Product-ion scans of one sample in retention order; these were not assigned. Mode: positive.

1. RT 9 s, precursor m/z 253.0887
strong (>30%): 59.0626 116.9679 195.0361
medium (5-30%): 253.0871
weak (<5%): 134.9787

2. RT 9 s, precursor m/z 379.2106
strong (>30%): 214.9538
medium (5-30%): 149.0271 154.9300 172.9405 196.9442 232.9612 256.9617 256.9997 258.9676 280.0929
weak (<5%): 275.0013 318.9618 318.9839

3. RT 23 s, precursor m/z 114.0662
strong (>30%): 79.0525 86.0705
medium (5-30%): 77.0388

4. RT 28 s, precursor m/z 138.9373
strong (>30%): 138.9405
medium (5-30%): 94.9285
weak (<5%): 94.9338 97.0773

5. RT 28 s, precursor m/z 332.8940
strong (>30%): 136.9399 234.9181
medium (5-30%): 332.8963
weak (<5%): 272.9434

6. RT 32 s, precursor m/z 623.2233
strong (>30%): 623.2240
medium (5-30%): 325.0962 337.0912
weak (<5%): 209.2044 360.9528 376.9301 453.1439 458.9365 524.9578 540.9007 562.9554 563.0172 563.1678 586.9299

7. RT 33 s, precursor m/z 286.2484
strong (>30%): 59.0633 201.0529
medium (5-30%): 115.0531 135.0452 143.0483 171.0426 173.0587 209.1141 229.0883 244.1164 251.2011 269.2141 286.2447
weak (<5%): 233.1861

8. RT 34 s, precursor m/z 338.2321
strong (>30%): 100.1118 278.9558 280.0973
medium (5-30%): 59.0626 201.0444 275.2052 303.2024
weak (<5%): 59.0747 202.0486 278.0678 296.9998

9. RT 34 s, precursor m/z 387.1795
strong (>30%): 105.0708 387.1848
medium (5-30%): 59.0618 100.1136 121.0632 129.0549 228.2055 267.1133 270.2339 304.9652 327.0732 327.2864
weak (<5%): 79.0551

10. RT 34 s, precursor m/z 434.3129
strong (>30%): 434.3129
medium (5-30%): 59.0629 417.2165
weak (<5%): 119.0848 120.0896 121.0960 135.0814 136.0849 283.1432 373.9935 376.2574

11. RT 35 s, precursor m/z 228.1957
strong (>30%): 95.0868 175.1472 193.1595 228.1939
medium (5-30%): 55.0570 67.0565 69.0723 81.0701 83.0861 97.1014 109.1013 119.0877 133.1011 211.1688

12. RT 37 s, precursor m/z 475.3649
strong (>30%): 376.2583 475.3607
medium (5-30%): 59.0617 100.1108
weak (<5%): 60.0645

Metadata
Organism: Homo sapiens
Clinical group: bipolar disorder (type I)
Material: fasted plasma
Method: positive mode QTOF
Project: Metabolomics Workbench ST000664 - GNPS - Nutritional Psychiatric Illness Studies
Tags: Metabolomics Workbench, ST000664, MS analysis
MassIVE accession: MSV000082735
